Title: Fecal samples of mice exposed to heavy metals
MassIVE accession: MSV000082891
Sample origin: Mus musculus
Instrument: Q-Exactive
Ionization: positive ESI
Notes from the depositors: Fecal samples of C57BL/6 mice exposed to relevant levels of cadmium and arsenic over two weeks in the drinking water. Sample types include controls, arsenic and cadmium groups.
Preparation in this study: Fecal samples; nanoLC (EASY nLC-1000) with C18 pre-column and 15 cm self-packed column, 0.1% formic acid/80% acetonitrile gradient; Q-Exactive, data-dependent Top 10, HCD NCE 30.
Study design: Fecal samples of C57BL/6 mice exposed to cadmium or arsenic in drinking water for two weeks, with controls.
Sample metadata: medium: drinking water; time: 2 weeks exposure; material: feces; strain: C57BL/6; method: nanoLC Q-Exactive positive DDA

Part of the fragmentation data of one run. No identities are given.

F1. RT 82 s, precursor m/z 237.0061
               idx                 MZ Relative intensity
                 1            164.985                100
                 2            177.993                 40
                 3            191.000                 26
                 4            163.977                 11
                 5            145.966                  9
                 6            151.977                  5
                 7            189.992                  4
                 8            133.966                  4
                 9            162.989                  4
                10            208.003                  3

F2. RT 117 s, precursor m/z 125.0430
               idx                 MZ Relative intensity
                 1             89.940                100
                 2            107.951                 70
                 3             71.930                 18
                 4            125.043                 17
                 5             97.008                 10
                 6             72.938                  5
                 7            106.967                  4
                 8             78.998                  3
                 9             79.055                  3
                10             88.933                  3

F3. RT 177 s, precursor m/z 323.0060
               idx                 MZ Relative intensity
                 1            248.969                100
                 2            230.958                 68
                 3             60.057                 48
                 4            264.135                 20
                 5            127.087                 17
                 6            238.155                  8
                 7            274.955                  4
                 8            131.002                  4
                 9            230.981                  4
                10            177.993                  3

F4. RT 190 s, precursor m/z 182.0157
               idx                 MZ Relative intensity
                 1            136.076                100
                 2            165.055                 64
                 3            123.044                 27
                 4            147.044                 18
                 5            119.049                 14
                 6             91.055                  4

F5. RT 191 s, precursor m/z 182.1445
               idx                 MZ Relative intensity
                 1            136.076                100
                 2            165.055                 65
                 3            123.044                 27
                 4            147.044                 18
                 5            119.049                 15
                 6             91.055                  4
                 7            137.079                  3

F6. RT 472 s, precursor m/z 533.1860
               idx                 MZ Relative intensity
                 1            266.088                100
                 2            218.067                 61
                 3            382.136                 35
                 4            248.078                 26
                 5            334.115                 25
                 6            190.073                 14
                 7            152.057                 10
                 8            187.108                  5
                 9             86.097                  5
                10            129.103                  5

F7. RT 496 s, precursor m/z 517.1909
               idx                 MZ Relative intensity
                 1            266.088                100
                 2            218.067                 37
                 3            248.078                 22
                 4            417.138                 16
                 5            190.072                 11
                 6            152.057                  9
                 7            366.141                  8
                 8            194.067                  7
                 9            352.150                  6
                10            224.078                  6

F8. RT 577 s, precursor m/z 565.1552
               idx                 MZ Relative intensity
                 1            391.081                100
                 2            409.092                 88
                 3            379.081                 86
                 4            349.071                 64
                 5            325.071                 53
                 6            427.103                 51
                 7            295.060                 42
                 8            433.092                 41
                 9            481.114                 34
                10            337.071                 30

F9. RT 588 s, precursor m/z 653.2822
               idx                 MZ Relative intensity
                 1            311.139                100
                 2            452.219                 86
                 3            337.119                 35
                 4            164.071                 27
                 5            312.147                 25
                 6            166.087                 17
                 7            338.126                 12
                 8            287.140                 12
                 9            140.071                 11
                10            339.134                  9

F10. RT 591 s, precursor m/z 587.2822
               idx                 MZ Relative intensity
                 1            305.136                100
                 2             86.097                 14
                 3            287.126                 13
                 4             70.066                  4
                 5            185.165                  4
                 6            213.160                  4
                 7             72.081                  3
                 8            201.124                  2
                 9            162.055                  2

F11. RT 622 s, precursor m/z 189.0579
               idx                 MZ Relative intensity
                 1             87.045                100
                 2            162.055                 43
                 3            103.022                 34
                 4             97.065                  5
                 5            172.040                  4
                 6            147.081                  4
                 7            161.096                  4
                 8            147.931                  3
                 9             95.086                  3
                10            161.133                  3

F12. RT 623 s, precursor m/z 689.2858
               idx                 MZ Relative intensity
                 1            344.173                100
                 2            343.166                 54
                 3            469.258                 16
                 4            591.319                 15
                 5            466.235                 15
                 6            565.303                 11
                 7            440.219                 10
                 8            468.250                  4
                 9            464.219                  3
                10            689.286                  3
